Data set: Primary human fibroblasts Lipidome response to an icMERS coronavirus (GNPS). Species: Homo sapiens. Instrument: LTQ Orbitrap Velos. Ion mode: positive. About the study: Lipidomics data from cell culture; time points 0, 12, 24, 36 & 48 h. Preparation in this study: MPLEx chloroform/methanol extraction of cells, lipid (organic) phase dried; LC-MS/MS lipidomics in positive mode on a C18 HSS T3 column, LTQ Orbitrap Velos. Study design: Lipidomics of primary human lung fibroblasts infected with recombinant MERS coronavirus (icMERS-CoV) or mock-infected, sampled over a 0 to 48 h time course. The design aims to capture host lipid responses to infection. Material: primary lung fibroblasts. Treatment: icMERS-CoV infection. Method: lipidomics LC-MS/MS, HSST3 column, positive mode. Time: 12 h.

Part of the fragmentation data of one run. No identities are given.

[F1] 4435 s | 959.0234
```
97.101; 100%
95.085; 73%
123.117; 72%
538.592; 66%
941.019; 66%
111.117; 63%
109.101; 63%
99.091; 59%
130.086; 53%
603.540; 52%
631.560; 51%
243.170; 44%
184.073; 38%
125.132; 37%
```

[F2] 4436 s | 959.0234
```
924.141; 100%
942.100; 30%
941.152; 18%
906.095; 12%
923.126; 5%
940.361; 4%
885.124; 4%
631.712; 4%
659.835; 2%
603.750; 2%
```

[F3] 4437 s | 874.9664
```
858.059; 100%
857.109; 43%
575.715; 13%
839.994; 10%
856.415; 10%
577.741; 7%
603.729; 6%
601.712; 6%
519.696; 5%
839.089; 5%
815.005; 5%
590.859; 4%
576.775; 3%
689.748; 3%
```

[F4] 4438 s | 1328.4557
```
665.735; 100%
664.731; 50%
666.738; 49%
352.393; 4%
353.396; 2%
```

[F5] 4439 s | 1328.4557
```
665.859; 100%
664.872; 51%
666.811; 50%
```

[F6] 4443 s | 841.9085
```
823.997; 100%
673.850; 12%
729.993; 11%
645.865; 11%
519.674; 11%
815.118; 11%
758.002; 10%
743.885; 10%
824.902; 10%
589.797; 10%
715.947; 9%
617.794; 9%
687.835; 9%
561.676; 9%
```

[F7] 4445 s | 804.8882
```
300.325; 100%
804.891; 45%
296.331; 29%
282.315; 13%
272.294; 9%
786.877; 8%
301.329; 8%
328.357; 6%
356.388; 4%
297.334; 3%
244.263; 2%
787.881; 2%
268.300; 2%
184.073; 2%
```

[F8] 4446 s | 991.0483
```
691.826; 100%
577.639; 72%
717.828; 60%
689.783; 49%
605.692; 38%
719.838; 15%
973.140; 15%
974.111; 13%
579.675; 10%
663.781; 6%
661.816; 4%
549.692; 3%
745.986; 3%
926.335; 3%
```

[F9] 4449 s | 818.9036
```
802.005; 100%
800.981; 39%
562.757; 6%
802.778; 4%
184.077; 3%
590.872; 3%
773.047; 3%
580.750; 2%
300.349; 2%
```

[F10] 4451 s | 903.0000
```
886.125; 100%
885.341; 41%
603.748; 19%
884.257; 9%
650.914; 7%
868.099; 5%
866.898; 3%
605.754; 3%
601.672; 3%
845.127; 3%
870.985; 2%
844.253; 2%
```

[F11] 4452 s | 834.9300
```
184.073; 100%
356.387; 8%
816.929; 5%
576.637; 4%
662.704; 4%
97.101; 4%
125.000; 4%
736.753; 3%
342.374; 3%
338.376; 3%
486.278; 3%
594.771; 3%
468.710; 3%
548.352; 3%
```

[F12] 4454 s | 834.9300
```
818.015; 100%
816.986; 57%
356.237; 22%
680.987; 19%
357.189; 17%
184.123; 14%
355.116; 14%
774.954; 12%
535.619; 11%
567.784; 10%
582.671; 8%
561.759; 8%
816.007; 7%
580.037; 7%
```

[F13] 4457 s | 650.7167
```
496.716; 100%
632.761; 50%
300.374; 34%
594.839; 30%
492.654; 28%
562.839; 22%
520.693; 16%
633.707; 13%
478.668; 9%
576.792; 8%
357.429; 8%
538.826; 5%
604.883; 4%
618.934; 3%
```

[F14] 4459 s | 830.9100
```
830.907; 100%
184.073; 50%
338.378; 2%
123.116; 1%
111.117; 1%
109.101; 1%
97.101; 1%
505.548; 1%
812.873; 1%
```

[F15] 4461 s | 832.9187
```
816.002; 100%
814.931; 38%
356.299; 11%
355.059; 6%
786.978; 5%
184.165; 4%
797.975; 4%
678.775; 3%
816.819; 3%
552.602; 3%
504.473; 3%
773.147; 3%
758.671; 3%
800.917; 2%
```

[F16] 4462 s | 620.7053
```
620.945; 100%
620.222; 10%
```

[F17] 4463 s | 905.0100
```
887.930; 100%
605.671; 12%
886.423; 10%
603.652; 8%
577.709; 3%
604.832; 3%
549.685; 2%
631.708; 2%
```

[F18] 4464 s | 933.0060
```
916.156; 100%
915.460; 19%
898.075; 6%
914.641; 4%
605.625; 4%
872.945; 3%
633.830; 3%
659.809; 3%
577.858; 3%
```

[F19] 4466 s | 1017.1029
```
217.122; 100%
218.125; 63%
321.163; 42%
190.092; 40%
302.240; 40%
932.714; 40%
996.416; 39%
175.893; 36%
551.571; 36%
189.152; 35%
740.123; 35%
400.852; 35%
440.014; 34%
593.757; 34%
```

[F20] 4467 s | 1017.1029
```
999.268; 100%
1000.220; 94%
982.224; 38%
661.778; 20%
689.859; 19%
956.927; 17%
688.870; 15%
964.284; 13%
941.204; 10%
960.047; 10%
716.856; 10%
985.349; 9%
687.964; 9%
975.651; 8%
```

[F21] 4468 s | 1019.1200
```
719.685; 100%
605.545; 87%
1001.024; 82%
717.668; 81%
109.101; 74%
745.695; 56%
97.101; 47%
445.901; 43%
288.762; 43%
563.542; 42%
240.035; 42%
229.036; 41%
133.986; 40%
710.442; 40%
```

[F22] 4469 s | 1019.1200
```
1001.234; 100%
717.786; 91%
605.654; 80%
719.826; 55%
745.899; 23%
1002.280; 21%
691.866; 15%
983.127; 10%
633.656; 9%
984.238; 9%
689.720; 8%
577.605; 8%
523.648; 5%
606.610; 4%
```

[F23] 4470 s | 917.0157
```
900.216; 100%
899.261; 46%
882.210; 17%
898.557; 8%
881.244; 7%
857.092; 5%
819.126; 5%
631.868; 4%
859.165; 3%
632.826; 3%
648.770; 3%
883.135; 3%
763.062; 3%
660.998; 2%
```

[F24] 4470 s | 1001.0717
```
184.072; 100%
983.050; 35%
233.824; 21%
446.236; 20%
117.895; 20%
369.234; 19%
175.119; 19%
102.865; 18%
479.698; 18%
165.197; 17%
227.186; 17%
149.822; 16%
301.965; 16%
307.277; 16%
```

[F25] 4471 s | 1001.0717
```
966.182; 100%
983.136; 69%
984.228; 43%
927.241; 13%
948.364; 12%
965.132; 9%
940.984; 8%
538.763; 8%
945.288; 6%
645.597; 6%
942.014; 6%
967.128; 5%
969.190; 5%
676.856; 4%
```

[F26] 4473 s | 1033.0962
```
115.075; 100%
672.390; 56%
574.247; 48%
410.711; 48%
120.114; 47%
283.303; 47%
653.905; 46%
171.015; 46%
399.973; 45%
864.232; 45%
164.053; 44%
92.096; 43%
710.668; 42%
217.166; 42%
```

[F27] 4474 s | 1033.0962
```
1015.284; 100%
1000.145; 63%
1016.178; 51%
980.261; 33%
968.208; 30%
759.945; 25%
745.805; 22%
998.294; 19%
973.246; 19%
774.017; 14%
787.940; 13%
984.030; 13%
975.181; 13%
705.921; 12%
```

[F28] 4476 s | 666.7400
```
648.011; 100%
648.968; 7%
```

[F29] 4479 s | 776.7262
```
184.073; 100%
520.580; 22%
300.325; 17%
492.551; 12%
385.273; 11%
282.315; 10%
272.294; 9%
296.330; 8%
185.076; 5%
268.301; 5%
730.777; 4%
576.641; 4%
580.629; 3%
254.285; 3%
```

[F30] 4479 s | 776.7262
```
759.917; 100%
758.857; 47%
392.386; 28%
520.776; 27%
492.698; 25%
369.390; 22%
591.589; 14%
385.453; 11%
741.535; 8%
184.184; 8%
718.739; 7%
730.911; 7%
635.764; 7%
576.876; 6%
```

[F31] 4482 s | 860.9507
```
844.039; 100%
843.115; 17%
842.321; 3%
```

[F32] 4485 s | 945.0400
```
928.055; 100%
926.869; 39%
910.250; 5%
887.197; 5%
676.849; 3%
913.353; 3%
884.842; 3%
650.850; 2%
```

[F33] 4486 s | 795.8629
```
664.731; 100%
132.138; 15%
795.851; 14%
```

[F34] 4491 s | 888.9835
```
872.094; 100%
871.066; 53%
857.165; 7%
843.028; 6%
829.037; 6%
830.359; 5%
854.158; 5%
845.047; 4%
565.343; 4%
855.081; 3%
563.676; 3%
817.047; 3%
566.751; 3%
589.636; 3%
```

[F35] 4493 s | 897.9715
```
880.108; 100%
871.235; 23%
842.059; 15%
729.973; 14%
814.071; 10%
715.825; 10%
603.781; 9%
786.039; 9%
687.884; 9%
575.767; 9%
828.181; 9%
881.093; 9%
561.672; 8%
772.010; 8%
```

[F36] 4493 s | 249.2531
```
132.138; 100%
118.122; 40%
```

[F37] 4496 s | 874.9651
```
858.109; 100%
857.151; 52%
562.778; 7%
575.726; 7%
590.805; 6%
563.947; 5%
591.851; 4%
577.767; 4%
859.016; 3%
816.883; 3%
838.680; 3%
```

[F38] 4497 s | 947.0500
```
930.138; 100%
929.225; 38%
928.201; 9%
911.989; 4%
886.973; 3%
647.776; 2%
912.670; 2%
```

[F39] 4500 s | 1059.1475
```
217.122; 100%
109.101; 57%
411.862; 52%
822.070; 44%
446.933; 42%
123.117; 41%
994.607; 39%
449.699; 39%
235.105; 38%
106.927; 37%
176.809; 37%
341.113; 34%
```

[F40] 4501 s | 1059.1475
```
1041.461; 100%
1042.336; 89%
1024.367; 73%
1006.369; 13%
1040.697; 13%
999.056; 13%
1001.243; 13%
806.634; 12%
736.937; 12%
1000.151; 11%
995.453; 10%
1027.257; 9%
864.052; 8%
983.421; 7%
```

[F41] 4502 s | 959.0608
```
942.140; 100%
941.173; 48%
924.246; 22%
923.286; 9%
940.176; 8%
631.756; 6%
899.003; 6%
901.078; 5%
927.397; 3%
861.220; 3%
906.226; 2%
916.187; 2%
659.796; 2%
899.967; 2%
```

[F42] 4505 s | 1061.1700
```
243.951; 100%
246.311; 96%
106.886; 96%
714.583; 95%
916.234; 94%
365.231; 87%
734.465; 82%
957.872; 80%
627.113; 79%
205.048; 78%
384.799; 75%
273.134; 75%
531.314; 75%
158.110; 71%
```

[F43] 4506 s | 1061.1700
```
1043.242; 100%
1044.224; 19%
1025.372; 10%
1026.257; 5%
1029.196; 4%
1006.247; 4%
1001.145; 3%
1003.020; 3%
719.751; 3%
787.837; 3%
661.762; 2%
802.035; 2%
```

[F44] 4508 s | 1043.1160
```
184.073; 100%
95.086; 35%
353.055; 35%
464.520; 32%
714.616; 32%
974.936; 31%
131.107; 30%
454.774; 29%
114.964; 29%
169.825; 28%
339.189; 28%
315.378; 28%
339.214; 27%
```

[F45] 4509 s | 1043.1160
```
1008.248; 100%
1026.259; 40%
1025.294; 38%
687.860; 17%
715.908; 12%
969.205; 11%
990.274; 10%
1024.628; 8%
1007.266; 6%
997.112; 5%
983.195; 4%
718.786; 4%
538.681; 3%
1011.224; 3%
```

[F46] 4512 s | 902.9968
```
886.163; 100%
885.229; 45%
590.758; 15%
646.882; 8%
603.793; 6%
591.835; 5%
```

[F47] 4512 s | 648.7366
```
648.736; 100%
647.725; 13%
648.506; 1%
648.457; 1%
648.554; 1%
648.956; 1%
648.405; 1%
648.357; 1%
649.004; 1%
648.307; 1%
649.055; 1%
```

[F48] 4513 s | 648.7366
```
648.970; 100%
648.316; 24%
```

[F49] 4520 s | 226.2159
```
167.160; 100%
208.165; 36%
166.094; 30%
86.075; 27%
100.099; 24%
141.102; 21%
150.092; 19%
209.236; 18%
136.146; 5%
140.179; 5%
198.144; 4%
155.151; 4%
180.233; 4%
138.173; 3%
```

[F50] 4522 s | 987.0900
```
970.173; 100%
969.234; 43%
968.526; 12%
952.228; 7%
927.039; 4%
687.868; 4%
928.355; 3%
659.767; 3%
631.740; 3%
951.007; 3%
894.145; 2%
925.897; 2%
955.248; 2%
699.029; 2%
```

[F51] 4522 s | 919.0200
```
184.073; 100%
900.011; 36%
356.390; 26%
872.927; 26%
208.816; 22%
398.411; 21%
467.098; 21%
196.114; 20%
830.508; 20%
127.112; 19%
912.016; 19%
673.143; 19%
311.191; 18%
195.193; 17%
```

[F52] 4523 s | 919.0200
```
902.154; 100%
901.341; 89%
900.389; 35%
680.867; 12%
859.646; 12%
858.916; 12%
883.933; 10%
882.875; 10%
718.940; 9%
690.782; 8%
873.196; 7%
618.833; 7%
845.960; 7%
855.701; 7%
```

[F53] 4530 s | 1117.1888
```
1099.299; 100%
1100.273; 23%
782.704; 23%
1058.963; 16%
1078.582; 13%
849.209; 13%
861.177; 12%
855.538; 12%
626.777; 11%
897.218; 11%
411.679; 11%
982.477; 11%
862.013; 10%
746.985; 10%
```

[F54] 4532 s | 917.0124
```
900.088; 100%
899.120; 41%
882.143; 6%
898.058; 4%
885.205; 4%
858.498; 4%
870.948; 3%
593.886; 3%
592.840; 3%
842.802; 2%
815.064; 2%
863.886; 2%
```

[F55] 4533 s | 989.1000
```
972.203; 100%
971.276; 38%
929.118; 9%
970.264; 7%
953.945; 7%
952.954; 4%
689.761; 4%
633.767; 3%
661.836; 3%
926.137; 3%
605.688; 3%
356.436; 3%
950.498; 2%
945.026; 2%
```

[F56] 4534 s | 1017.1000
```
184.075; 100%
999.036; 83%
201.128; 82%
543.164; 69%
787.877; 66%
479.898; 64%
629.418; 61%
324.245; 61%
527.611; 60%
399.070; 59%
217.997; 58%
950.434; 57%
306.686; 55%
818.360; 54%
```

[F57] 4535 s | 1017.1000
```
1000.226; 100%
999.223; 9%
956.867; 3%
964.241; 2%
982.173; 2%
715.809; 2%
954.470; 2%
985.238; 2%
998.550; 2%
```

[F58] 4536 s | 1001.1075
```
983.178; 100%
984.268; 93%
966.233; 26%
941.159; 23%
676.937; 18%
941.978; 14%
965.204; 14%
957.331; 13%
955.165; 12%
812.713; 10%
917.037; 9%
621.737; 7%
903.183; 7%
688.738; 7%
```

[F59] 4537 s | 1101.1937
```
1084.395; 100%
1083.534; 76%
1066.333; 68%
1082.726; 25%
1043.263; 23%
1048.399; 21%
801.991; 16%
1065.018; 13%
1041.064; 11%
689.848; 8%
1025.221; 8%
1042.132; 8%
1072.401; 8%
820.909; 7%
```

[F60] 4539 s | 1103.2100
```
1085.374; 100%
1086.264; 43%
1044.146; 32%
780.426; 19%
737.587; 14%
697.042; 14%
819.091; 13%
686.835; 12%
499.464; 12%
789.044; 12%
538.670; 12%
1048.323; 12%
831.850; 11%
1041.413; 11%
```

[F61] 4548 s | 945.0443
```
928.165; 100%
927.437; 35%
926.542; 8%
885.868; 3%
884.878; 3%
928.926; 3%
899.303; 2%
```

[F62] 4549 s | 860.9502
```
860.950; 100%
300.325; 23%
356.388; 13%
296.331; 5%
842.940; 4%
352.393; 3%
282.315; 2%
328.357; 2%
338.378; 2%
272.294; 1%
184.073; 1%
```

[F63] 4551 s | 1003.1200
```
184.072; 100%
904.944; 44%
860.944; 29%
106.883; 29%
300.748; 27%
987.663; 26%
622.412; 25%
986.871; 24%
212.054; 23%
295.347; 23%
150.889; 23%
107.057; 22%
148.952; 22%
180.050; 22%
```

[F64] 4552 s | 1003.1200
```
985.218; 100%
986.199; 59%
971.287; 12%
905.598; 8%
617.174; 8%
915.279; 7%
591.722; 7%
737.712; 6%
634.933; 6%
720.699; 6%
577.214; 5%
746.750; 5%
592.868; 5%
621.506; 5%
```

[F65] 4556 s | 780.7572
```
184.073; 100%
389.304; 32%
597.476; 13%
146.981; 11%
227.199; 8%
255.226; 7%
101.871; 6%
261.742; 6%
132.137; 6%
282.797; 6%
287.889; 6%
314.710; 6%
751.367; 5%
434.269; 5%
```

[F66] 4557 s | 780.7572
```
762.670; 100%
763.660; 91%
721.541; 42%
745.674; 38%
392.400; 35%
389.462; 26%
722.705; 25%
720.556; 21%
639.750; 19%
771.880; 13%
391.790; 11%
184.024; 10%
656.790; 10%
663.572; 10%
```

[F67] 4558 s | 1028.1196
```
1012.272; 100%
1011.193; 77%
969.175; 14%
992.708; 11%
994.294; 10%
706.720; 9%
971.043; 8%
993.377; 8%
1000.936; 7%
783.624; 7%
955.298; 6%
970.166; 6%
999.032; 6%
774.848; 5%
```

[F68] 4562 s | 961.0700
```
943.355; 100%
942.253; 84%
944.157; 75%
647.871; 36%
926.078; 20%
648.881; 20%
646.942; 16%
```

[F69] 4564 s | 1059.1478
```
201.127; 100%
716.082; 46%
835.370; 43%
780.931; 42%
168.082; 41%
95.888; 39%
692.476; 39%
243.039; 38%
614.819; 37%
362.707; 37%
302.695; 37%
467.323; 36%
123.115; 35%
181.062; 35%
```

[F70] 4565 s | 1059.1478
```
1042.365; 100%
1041.238; 7%
1024.293; 4%
1006.283; 3%
```

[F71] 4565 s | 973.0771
```
184.072; 100%
300.325; 37%
540.568; 35%
111.117; 30%
955.932; 21%
106.882; 20%
615.834; 17%
969.200; 17%
139.872; 16%
127.926; 15%
328.719; 15%
801.291; 15%
491.177; 15%
868.786; 14%
```

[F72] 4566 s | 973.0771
```
956.152; 100%
955.081; 34%
938.006; 8%
913.023; 7%
913.900; 5%
914.907; 5%
937.014; 3%
300.316; 3%
540.698; 3%
687.909; 2%
```

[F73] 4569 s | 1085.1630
```
123.117; 100%
111.116; 83%
97.101; 64%
184.072; 56%
259.027; 53%
124.038; 48%
753.955; 47%
804.688; 46%
926.582; 45%
470.393; 44%
101.978; 44%
923.508; 44%
553.709; 43%
232.742; 43%
```

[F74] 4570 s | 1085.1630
```
1068.358; 100%
1050.338; 85%
1067.310; 48%
1011.374; 14%
1049.450; 12%
1032.362; 11%
832.933; 7%
954.484; 5%
1025.107; 5%
1027.119; 5%
1053.288; 4%
1039.291; 4%
983.875; 4%
925.152; 3%
```

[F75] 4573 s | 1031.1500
```
781.426; 100%
893.923; 97%
671.479; 91%
363.743; 90%
258.258; 88%
904.732; 88%
835.368; 86%
880.665; 84%
308.136; 78%
580.485; 75%
358.734; 75%
```

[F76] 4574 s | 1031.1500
```
1014.322; 100%
1013.426; 90%
1012.263; 19%
758.383; 13%
972.110; 10%
994.968; 9%
932.806; 9%
996.110; 9%
987.040; 8%
984.087; 8%
673.708; 7%
987.688; 7%
975.391; 7%
661.683; 7%
```

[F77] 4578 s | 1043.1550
```
1026.241; 100%
1025.206; 91%
983.041; 24%
1008.250; 21%
1007.303; 16%
1011.333; 11%
687.790; 11%
1001.673; 11%
997.108; 9%
923.576; 8%
715.787; 7%
909.071; 7%
1009.203; 7%
857.061; 6%
```

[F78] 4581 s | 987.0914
```
970.190; 100%
969.338; 29%
968.284; 6%
```

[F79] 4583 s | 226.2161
```
167.122; 100%
166.098; 38%
208.129; 31%
100.102; 25%
141.079; 25%
150.027; 23%
209.147; 15%
123.137; 6%
184.167; 6%
138.154; 5%
155.171; 4%
169.186; 3%
193.198; 3%
180.174; 3%
```

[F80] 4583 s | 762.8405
```
356.388; 100%
184.073; 66%
762.848; 10%
185.076; 6%
338.377; 5%
300.326; 5%
186.077; 2%
```

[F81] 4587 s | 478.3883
```
460.401; 100%
461.322; 47%
443.498; 18%
418.266; 15%
434.401; 12%
420.384; 11%
462.295; 10%
421.354; 9%
419.242; 8%
433.455; 8%
442.511; 6%
391.333; 6%
432.410; 6%
376.333; 5%
```

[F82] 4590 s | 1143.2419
```
1125.352; 100%
1126.496; 97%
845.508; 30%
1099.629; 21%
741.549; 19%
1019.418; 19%
1111.396; 18%
1108.393; 17%
973.345; 16%
891.701; 16%
1107.346; 16%
1084.166; 15%
621.767; 13%
629.947; 13%
```

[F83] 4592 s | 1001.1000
```
184.073; 100%
550.584; 54%
568.603; 46%
983.090; 36%
541.967; 28%
106.880; 27%
109.972; 25%
543.725; 24%
358.757; 23%
619.708; 23%
269.281; 22%
134.940; 22%
275.857; 19%
```

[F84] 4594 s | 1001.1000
```
984.303; 100%
983.162; 73%
568.702; 26%
965.548; 14%
941.192; 11%
966.259; 9%
969.086; 8%
913.099; 8%
632.887; 8%
944.299; 8%
550.780; 8%
392.683; 8%
871.307; 6%
910.068; 6%
```

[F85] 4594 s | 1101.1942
```
899.279; 100%
222.791; 96%
143.101; 96%
163.984; 94%
274.694; 93%
643.591; 93%
332.785; 91%
917.851; 91%
543.781; 90%
1078.962; 87%
860.630; 85%
416.467; 83%
543.333; 80%
385.061; 76%
```

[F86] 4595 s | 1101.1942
```
1084.364; 100%
1083.292; 6%
1048.531; 4%
1066.338; 2%
```

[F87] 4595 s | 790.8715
```
300.325; 100%
184.073; 29%
790.877; 22%
338.377; 19%
185.076; 5%
328.356; 2%
```

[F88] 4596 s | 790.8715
```
300.312; 100%
605.633; 11%
338.382; 6%
772.894; 4%
773.869; 4%
649.647; 2%
```

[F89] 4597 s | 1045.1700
```
920.453; 100%
430.697; 98%
886.384; 96%
724.043; 95%
673.229; 93%
171.115; 92%
578.800; 90%
195.780; 89%
542.882; 89%
486.042; 88%
283.120; 84%
227.942; 82%
156.139; 82%
723.924; 81%
```

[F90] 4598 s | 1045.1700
```
1027.161; 100%
1028.330; 47%
947.775; 14%
986.461; 11%
1009.464; 11%
778.829; 11%
1036.344; 11%
1010.345; 10%
896.103; 8%
629.860; 8%
1023.890; 8%
872.831; 7%
941.733; 7%
778.016; 7%
```

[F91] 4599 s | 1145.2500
```
1127.344; 100%
1143.720; 24%
1128.398; 17%
1099.416; 14%
657.872; 13%
1137.833; 12%
485.362; 12%
1085.052; 12%
1088.225; 10%
1009.194; 10%
517.490; 10%
613.106; 9%
1001.242; 9%
1089.320; 9%
```
